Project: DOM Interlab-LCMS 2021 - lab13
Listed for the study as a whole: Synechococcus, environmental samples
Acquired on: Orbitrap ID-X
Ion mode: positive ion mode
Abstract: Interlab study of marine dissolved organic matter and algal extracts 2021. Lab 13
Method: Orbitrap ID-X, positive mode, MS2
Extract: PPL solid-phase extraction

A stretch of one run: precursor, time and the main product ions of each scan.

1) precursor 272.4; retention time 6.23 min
m/z;INTENSITY
109.2;12
111.2;100
121.2;12
123.2;12
139.2;14
149.2;13
167.3;81
177.3;8
184.2;14
191.3;11
195.3;10
209.3;20
219.3;15
237.3;22
255.4;44
272.4;31
272.5;38

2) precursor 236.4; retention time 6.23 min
m/z;INTENSITY
93.1;5
106.2;5
120.2;4
176.3;21
204.3;80
236.3;6
236.4;4
236.4;100
236.4;4

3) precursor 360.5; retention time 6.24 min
m/z;INTENSITY
102.2;38
120.2;12
219.3;11
247.3;12
265.4;14
279.4;14
283.4;10
293.4;15
297.4;14
307.4;12
311.4;10
325.5;27
342.6;11
343.5;16
360.6;100
360.6;79

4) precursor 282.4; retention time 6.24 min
m/z;INTENSITY
71.1;22
106.2;36
163.2;24
176.3;18
177.3;23
204.3;20
205.3;29
222.3;19
250.4;40
250.4;43
264.4;31
264.4;22
265.4;20
282.4;40
282.4;48
282.5;100

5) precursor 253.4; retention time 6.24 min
m/z;INTENSITY
105.2;28
119.2;29
133.2;23
147.2;37
151.2;22
165.3;22
167.2;39
175.2;35
179.2;26
180.3;24
193.3;100
207.3;52
211.3;27
221.3;36
222.2;47
235.4;25
253.4;60
253.4;93

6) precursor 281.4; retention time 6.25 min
m/z;INTENSITY
91.1;20
117.2;14
148.3;20
161.2;11
161.3;11
175.2;15
179.2;10
203.3;11
203.3;15
204.3;12
221.3;10
249.4;11
263.4;11
264.4;11
281.4;12
281.4;13
281.5;100

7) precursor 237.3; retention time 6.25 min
m/z;INTENSITY
105.2;22
107.2;22
121.2;23
135.2;24
149.2;24
164.2;29
177.2;30
177.3;52
178.2;50
205.3;28
205.3;36
205.3;80
219.3;26
237.3;25
237.3;38
237.4;55
237.4;100
237.4;23

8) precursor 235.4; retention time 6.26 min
m/z;INTENSITY
147.2;5
161.3;4
175.2;7
176.3;4
190.3;100
191.3;12
193.3;9
235.3;6
235.3;10
235.4;5
235.4;33
235.4;4

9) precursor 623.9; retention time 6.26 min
m/z;INTENSITY
127.2;7
173.5;100
173.5;24
224.3;7
511.7;7
559.7;7
560.7;7
571.7;8
573.8;8
574.7;9
588.8;8
589.8;13
592.8;7
606.8;18
607.8;7
623.8;15
623.9;22
623.9;15

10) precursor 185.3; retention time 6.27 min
m/z;INTENSITY
55.1;6
55.1;7
67.1;7
79.1;25
81.2;19
91.1;11
93.2;26
97.2;6
105.2;15
107.2;52
109.2;16
121.2;27
125.2;28
131.2;22
149.2;100
167.3;45

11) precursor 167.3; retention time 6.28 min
m/z;INTENSITY
55.1;11
55.1;8
67.1;7
71.1;5
79.1;50
81.2;30
91.1;17
93.2;38
95.1;4
105.2;22
107.2;81
109.2;41
121.2;29
125.2;19
131.2;31
149.2;100
167.3;46

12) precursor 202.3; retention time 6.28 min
m/z;INTENSITY
79.1;10
81.2;7
93.2;11
105.2;8
107.2;32
109.2;9
121.2;16
125.2;15
131.2;14
149.2;85
167.3;100
185.3;25

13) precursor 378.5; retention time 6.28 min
m/z;INTENSITY
157.2;2
158.2;54
159.2;3
205.3;3
220.3;10
250.3;2
330.4;6
331.4;3
346.5;7
347.5;3
347.5;4
348.4;7
360.5;6
363.5;2
378.5;100
378.6;9
378.6;17
378.6;8

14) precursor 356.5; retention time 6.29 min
m/z;INTENSITY
148.3;100
149.3;8
217.3;5
235.3;6
263.4;9
268.5;5
277.4;5
281.4;7
291.4;6
295.4;8
305.4;4
309.4;8
323.4;11
323.5;7
326.4;5
341.5;10

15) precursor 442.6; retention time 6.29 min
m/z;INTENSITY
173.5;22
289.4;22
303.4;22
331.4;37
349.5;41
359.5;26
363.5;36
367.5;21
377.5;58
381.5;27
391.5;47
395.5;17
395.5;44
409.5;23
409.6;100
409.6;25
427.6;61

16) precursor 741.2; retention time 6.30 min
m/z;INTENSITY
87.1;19
89.1;100
131.2;8
133.2;77
173.5;21
175.3;6
177.3;26
221.4;7
724.2;36
725.2;22
741.2;30

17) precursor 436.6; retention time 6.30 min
m/z;INTENSITY
167.2;14
358.5;16
373.5;30
376.5;18
387.5;14
401.5;18
404.5;25
404.6;14
405.5;26
405.6;53
418.6;21
419.6;34
419.6;38
420.6;21
436.6;72
436.6;77
436.7;100
436.7;45

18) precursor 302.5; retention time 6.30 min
m/z;INTENSITY
214.4;9
229.4;20
230.4;1
287.3;4
302.4;15
302.5;1
302.5;100

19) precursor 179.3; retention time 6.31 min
m/z;INTENSITY
56.0;4
67.1;7
81.2;5
85.1;5
91.1;13
93.2;7
105.2;17
107.2;9
119.2;23
133.2;28
136.2;6
137.2;10
151.2;5
161.3;15
179.2;8
179.2;6
179.3;52
179.3;100

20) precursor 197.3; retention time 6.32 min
m/z;INTENSITY
55.1;8
81.2;10
91.1;16
93.2;21
95.1;9
101.1;6
105.2;17
107.2;51
109.2;8
119.2;14
133.2;60
135.3;44
137.2;10
137.2;15
151.3;12
161.3;33
179.3;100
197.3;94

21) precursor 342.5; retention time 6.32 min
m/z;INTENSITY
205.3;36
219.3;30
228.4;78
247.3;43
265.3;24
265.4;46
268.5;30
279.4;30
282.4;35
293.4;42
307.4;53
310.4;45
324.5;32
325.4;21
325.5;61
342.5;42
342.5;69
342.6;100

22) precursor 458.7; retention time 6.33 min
m/z;INTENSITY
331.4;29
345.5;35
363.5;31
363.5;35
373.5;29
377.5;31
377.5;30
391.5;37
391.5;53
405.6;57
409.5;41
409.6;36
423.5;64
423.6;100
441.6;31
441.6;44
458.7;20
458.7;22

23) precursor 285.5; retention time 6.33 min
m/z;INTENSITY
67.1;3
99.2;29
109.2;8
123.2;4
125.2;3
127.2;2
147.2;2
165.3;18
187.3;3
205.3;3
223.4;2
225.4;4
251.4;4
268.4;2
269.4;6
285.5;100

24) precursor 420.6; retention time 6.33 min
m/z;INTENSITY
70.1;14
130.2;12
213.3;12
307.4;16
325.5;11
335.4;12
353.5;16
367.5;14
385.5;20
388.5;12
389.5;24
389.6;17
403.5;15
403.6;10
420.6;34
420.6;52
420.7;100
420.7;26

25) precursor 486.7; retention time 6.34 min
m/z;INTENSITY
173.5;42
345.5;35
373.5;49
391.5;53
401.5;39
405.6;46
419.5;25
419.5;65
423.6;40
433.6;73
433.6;39
437.6;55
451.6;36
451.6;100
451.6;47
452.6;45
469.6;58
486.7;34

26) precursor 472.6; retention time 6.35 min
m/z;INTENSITY
315.4;29
347.5;37
361.5;45
379.5;49
389.5;39
393.5;32
407.5;26
407.5;61
421.6;60
421.6;29
425.5;29
425.6;52
439.6;32
439.6;100
439.6;26
440.6;29
457.6;35
457.7;19

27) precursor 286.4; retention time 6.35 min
m/z;INTENSITY
101.2;8
123.2;22
125.2;12
163.3;9
165.3;100
173.5;8
177.2;6
187.3;18
205.3;19
209.3;11
223.4;14
233.3;10
237.3;11
251.4;27
269.4;46
286.3;5
286.5;49
286.5;55

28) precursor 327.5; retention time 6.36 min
m/z;INTENSITY
81.2;13
97.1;17
107.2;11
111.1;21
113.2;12
133.2;11
141.2;33
145.2;18
171.2;14
173.2;16
235.4;13
241.4;17
249.4;15
277.4;17
295.5;12
296.4;13
309.5;33
327.5;100

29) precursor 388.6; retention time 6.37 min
m/z;INTENSITY
72.2;4
215.4;7
243.4;4
257.4;4
275.4;4
293.4;6
311.4;4
321.4;4
325.5;6
335.5;4
339.4;5
353.5;8
353.5;5
371.5;6
388.6;6
388.6;100

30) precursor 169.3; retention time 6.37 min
m/z;INTENSITY
55.1;4
67.1;7
69.1;5
79.1;14
81.2;57
91.1;48
95.1;13
99.2;12
109.2;100
123.2;7
127.2;15
137.2;20
141.2;12
151.2;6
155.2;5
169.3;45

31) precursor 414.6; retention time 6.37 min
m/z;INTENSITY
259.4;23
273.4;29
301.4;32
319.4;51
329.4;24
333.5;41
337.5;32
347.5;44
351.5;40
361.5;44
365.4;12
365.5;51
379.5;100
379.6;31
397.5;72
414.6;32
414.6;59
414.7;16

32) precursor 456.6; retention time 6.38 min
m/z;INTENSITY
315.4;28
343.5;37
361.5;45
375.5;36
379.5;26
389.5;44
393.5;28
403.5;49
403.6;28
407.5;11
407.5;45
421.6;100
421.6;42
422.6;24
439.6;66
440.6;22
456.6;40
456.7;18

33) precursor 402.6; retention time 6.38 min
m/z;INTENSITY
247.3;32
261.4;29
275.4;28
289.4;43
293.4;30
307.4;53
317.4;29
321.5;37
335.4;52
339.5;39
349.5;48
353.4;23
353.5;45
367.5;100
385.5;51
402.6;30
402.6;73
402.7;29

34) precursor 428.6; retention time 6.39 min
m/z;INTENSITY
285.4;14
289.4;34
307.4;24
317.4;33
317.5;25
335.4;56
349.5;41
353.5;26
363.5;60
363.5;30
367.5;42
377.5;40
377.5;37
381.5;51
395.5;100
395.6;40
413.6;56

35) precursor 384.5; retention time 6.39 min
m/z;INTENSITY
229.3;19
261.4;30
271.4;21
289.4;36
307.4;28
317.4;27
321.5;28
331.4;20
335.4;9
335.4;40
349.5;51
349.5;26
352.5;24
366.5;23
367.5;51
384.5;34
384.6;20
384.7;100

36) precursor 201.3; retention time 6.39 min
m/z;INTENSITY
55.1;1
67.1;2
91.1;3
93.2;3
95.2;5
101.1;1
109.2;3
119.2;11
123.2;1
137.2;10
147.2;2
158.2;1
165.3;1
171.3;5
172.3;9
173.5;1
201.3;7
201.3;100

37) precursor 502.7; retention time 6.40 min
m/z;INTENSITY
375.5;35
389.5;60
407.5;56
417.5;55
421.6;39
435.6;73
435.6;36
436.6;34
449.6;69
449.6;54
450.6;36
453.6;39
467.6;33
467.6;100
467.7;51
468.6;58
485.6;35
502.7;39

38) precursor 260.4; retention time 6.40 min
m/z;INTENSITY
109.2;8
133.2;17
151.3;8
154.3;32
161.3;7
179.3;12
186.3;100
260.4;50
260.5;18

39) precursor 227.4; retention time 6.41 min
m/z;INTENSITY
57.1;30
85.1;21
91.1;47
95.1;23
99.1;26
107.2;12
109.2;45
113.2;100
135.2;16
145.2;23
149.2;18
163.3;33
167.2;12
177.2;6
191.3;59
209.3;42
213.2;7
227.4;16

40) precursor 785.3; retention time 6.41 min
m/z;INTENSITY
87.1;16
89.1;88
131.2;7
133.2;100
134.2;6
173.5;7
173.9;6
175.3;9
177.3;36
221.4;10
306.9;7
353.6;6
525.9;6
624.2;6
650.9;6
768.2;50
769.2;35
785.3;45

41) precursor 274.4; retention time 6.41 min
m/z;INTENSITY
107.2;20
109.2;25
111.2;20
125.2;37
153.2;19
155.2;100
163.2;21
167.2;20
173.5;16
181.3;21
199.3;26
209.3;21
213.3;81
227.3;24
231.2;13
241.3;16
259.4;35

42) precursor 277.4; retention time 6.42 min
m/z;INTENSITY
143.2;22
157.3;22
173.5;34
175.2;23
189.3;31
203.3;23
217.3;41
217.3;26
217.3;27
231.2;20
231.3;23
245.3;23
277.3;14
277.4;30
277.4;31
277.4;28
277.4;100
277.5;57

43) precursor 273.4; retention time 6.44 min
m/z;INTENSITY
101.2;53
111.2;58
111.2;62
113.2;68
135.2;8
163.2;29
175.3;32
177.3;61
181.3;27
193.3;85
211.3;41
221.3;68
223.3;26
237.3;30
239.4;100
257.4;33
273.4;100

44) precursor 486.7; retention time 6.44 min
m/z;INTENSITY
345.5;30
373.5;47
391.5;48
401.5;29
405.5;27
405.6;32
419.5;51
423.6;36
433.6;50
433.6;41
437.6;45
451.6;36
451.6;100
451.6;45
452.6;34
469.6;47
469.7;17
486.7;29

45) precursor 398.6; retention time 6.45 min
m/z;INTENSITY
257.4;33
275.4;37
303.4;56
317.5;38
321.5;35
331.4;33
335.5;43
345.5;43
349.5;49
363.5;31
363.5;100
366.5;54
381.5;42
381.5;88
398.5;49
398.6;62

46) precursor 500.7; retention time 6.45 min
m/z;INTENSITY
373.5;38
387.5;36
387.5;47
405.5;39
405.6;44
415.6;50
419.6;33
433.5;52
433.6;50
447.6;69
451.6;55
451.6;41
465.6;81
465.6;100
466.6;42
483.6;52
483.7;38
484.7;35

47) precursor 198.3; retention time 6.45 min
m/z;INTENSITY
124.2;100
138.2;25
152.3;4
166.3;10
198.3;37

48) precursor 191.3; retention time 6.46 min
m/z;INTENSITY
69.1;6
85.1;13
91.1;11
93.2;6
105.2;31
106.1;5
107.2;7
119.2;25
131.2;18
133.2;100
135.2;53
145.2;11
147.3;67
149.3;17
173.3;27
191.3;16
191.3;46

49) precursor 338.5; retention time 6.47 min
m/z;INTENSITY
215.3;13
219.3;13
261.4;17
270.5;27
278.4;14
288.4;13
303.4;13
306.4;16
306.4;24
320.5;15
321.5;17
338.5;28
338.5;44
338.5;26
338.6;100
338.6;55

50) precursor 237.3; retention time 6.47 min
m/z;INTENSITY
55.1;9
93.2;20
109.2;25
111.2;32
119.2;25
123.2;9
124.2;100
133.2;26
137.2;19
151.2;23
161.3;25
175.3;22
179.2;24
179.3;30
193.3;17
198.3;90
203.3;17
221.3;40

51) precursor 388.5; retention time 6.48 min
m/z;INTENSITY
86.2;10
146.3;12
197.3;23
215.4;28
225.3;13
243.4;12
293.4;16
311.4;10
321.4;15
325.5;13
339.4;12
353.5;16
353.5;12
371.5;11
388.6;12
388.6;100
388.7;47

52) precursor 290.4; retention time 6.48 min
m/z;INTENSITY
107.2;10
111.2;17
153.2;11
163.2;8
169.3;47
177.3;24
181.3;9
185.3;14
195.3;66
205.3;14
223.3;16
227.4;100
237.3;31
273.4;9
290.5;14
290.5;78

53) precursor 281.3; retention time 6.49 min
m/z;INTENSITY
60.1;12
97.2;5
125.2;6
143.2;15
222.2;100
281.3;20
281.5;11

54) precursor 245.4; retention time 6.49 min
m/z;INTENSITY
79.1;18
85.1;12
93.2;16
107.2;19
107.2;23
117.2;33
121.2;25
131.2;15
135.2;17
135.2;12
149.2;78
153.2;14
177.3;100
195.3;13
209.3;17
245.4;12
245.4;17
245.5;14

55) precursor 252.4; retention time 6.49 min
m/z;INTENSITY
108.2;6
122.2;5
147.2;5
151.2;7
164.3;4
179.2;8
192.3;6
192.3;19
193.3;10
211.3;10
220.3;9
220.4;79
234.3;7
252.4;10
252.4;100
252.4;10

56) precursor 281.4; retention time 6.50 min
m/z;INTENSITY
60.1;13
97.2;6
107.2;5
125.2;9
143.2;15
147.2;4
173.5;7
175.2;4
203.3;7
203.3;6
221.3;5
222.2;100
223.2;8
281.3;19
281.4;5
281.4;4
281.5;5
281.5;14

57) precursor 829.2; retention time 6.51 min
m/z;INTENSITY
89.1;89
131.2;9
133.2;100
173.5;56
173.5;42
175.3;10
177.3;35
293.5;9
309.4;8
325.5;9
351.5;8
421.6;10
434.7;8
468.1;11
805.2;8
812.3;43
813.3;22
829.3;60

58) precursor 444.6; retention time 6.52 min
m/z;INTENSITY
289.4;23
303.4;24
317.4;26
331.4;41
335.4;25
349.5;52
359.5;29
363.5;33
367.5;30
377.5;60
381.5;32
391.5;53
395.5;52
409.5;25
409.6;100
427.6;65
444.7;33
444.7;18

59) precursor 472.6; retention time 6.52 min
m/z;INTENSITY
173.5;28
319.4;28
361.5;41
375.5;26
379.5;27
379.5;50
389.5;32
393.5;31
407.5;23
407.5;74
411.6;29
421.6;63
421.6;30
425.6;51
439.6;100
439.6;35
457.6;42
457.7;19

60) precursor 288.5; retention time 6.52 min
m/z;INTENSITY
88.1;100
101.2;14
111.2;5
123.2;10
133.2;7
169.3;11
187.3;25
196.3;9
201.3;8
228.4;12
239.3;13
288.4;4
288.5;25
288.5;31
288.5;5

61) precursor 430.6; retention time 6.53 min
m/z;INTENSITY
289.4;41
317.4;37
317.5;31
321.4;23
335.4;57
349.5;37
353.5;36
363.5;58
363.5;27
367.5;41
377.5;37
377.5;39
381.5;52
395.5;100
395.6;53
413.6;55
430.7;33
430.7;31

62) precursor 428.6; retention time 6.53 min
m/z;INTENSITY
301.4;30
315.4;41
333.4;25
333.5;50
343.5;26
347.5;25
347.5;38
351.5;31
361.5;57
375.5;50
379.5;26
379.5;41
393.5;54
393.5;100
411.5;39
411.6;63
428.7;16

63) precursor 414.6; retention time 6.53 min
m/z;INTENSITY
289.4;16
303.4;48
321.4;47
321.5;46
331.4;39
335.4;32
335.5;31
349.4;38
349.5;60
353.5;38
363.5;59
367.5;43
367.5;57
381.5;65
381.5;100
399.5;39
399.6;60

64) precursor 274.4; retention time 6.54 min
m/z;INTENSITY
101.2;45
111.2;32
111.2;42
113.2;100
147.3;19
151.3;24
169.3;27
175.3;32
193.3;89
203.3;16
211.3;48
221.3;53
239.4;92
257.4;50
274.5;22
274.5;35

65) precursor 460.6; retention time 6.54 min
m/z;INTENSITY
319.4;32
333.4;35
347.5;43
351.5;30
365.5;60
375.5;32
379.5;41
393.5;82
393.5;31
397.5;43
407.5;44
407.6;42
411.5;57
425.6;100
425.6;57
443.6;45
460.7;52
460.7;71

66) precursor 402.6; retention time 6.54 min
m/z;INTENSITY
247.3;35
261.4;37
275.4;32
289.4;45
293.4;29
307.4;67
321.5;42
325.5;33
335.4;62
339.5;39
349.5;49
349.5;29
353.5;54
367.5;100
385.4;65
385.5;59
402.6;63
402.7;66

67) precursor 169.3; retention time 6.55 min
m/z;INTENSITY
55.1;17
57.1;6
67.1;14
79.1;11
81.2;42
83.1;8
91.1;12
95.1;17
95.2;48
99.2;6
109.2;35
123.2;39
127.2;8
137.2;13
141.2;100
151.2;7
169.3;24

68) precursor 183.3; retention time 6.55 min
m/z;INTENSITY
55.1;10
67.1;5
79.1;5
81.2;5
95.1;8
95.2;10
105.2;4
109.2;100
114.1;9
123.2;4
123.2;41
142.3;6
151.2;12
165.3;6
183.3;7
183.4;10

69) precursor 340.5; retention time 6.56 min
m/z;INTENSITY
74.1;11
80.1;14
95.2;23
133.2;15
161.3;15
166.3;13
175.3;30
202.3;24
203.3;28
207.3;16
234.4;16
262.4;20
294.5;67
308.5;14
340.5;14
340.5;100
340.6;13

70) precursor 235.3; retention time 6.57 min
m/z;INTENSITY
147.2;2
175.2;2
193.3;2
203.2;1
206.3;16
207.3;20
235.3;100

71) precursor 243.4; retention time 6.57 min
m/z;INTENSITY
55.1;8
91.1;7
95.1;11
105.2;11
109.2;6
111.2;11
119.2;15
123.2;17
137.2;10
147.2;41
151.2;46
165.3;100
169.3;38
175.2;14
183.3;28
193.3;64
211.3;71

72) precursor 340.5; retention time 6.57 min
m/z;INTENSITY
74.1;6
80.1;11
95.2;18
133.2;11
175.3;24
202.3;17
203.3;22
207.3;13
234.4;12
262.4;17
294.5;58
308.4;14
308.5;16
323.5;11
340.5;11
340.5;100
340.6;17

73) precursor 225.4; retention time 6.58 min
m/z;INTENSITY
71.1;31
99.1;100
107.2;27
109.2;21
118.1;5
123.2;5
123.2;25
123.2;14
137.2;14
149.2;14
155.3;14
165.3;16
165.3;12
167.3;25
183.3;35
207.3;36
225.3;26
225.4;23

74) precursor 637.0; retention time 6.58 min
m/z;INTENSITY
86.2;9
87.1;10
89.1;39
111.2;8
117.2;100
120.2;15
133.2;27
146.3;11
161.2;16
173.5;11
177.3;10
293.5;12
602.8;7
605.8;9
619.8;10
620.0;10
636.9;15
637.0;20
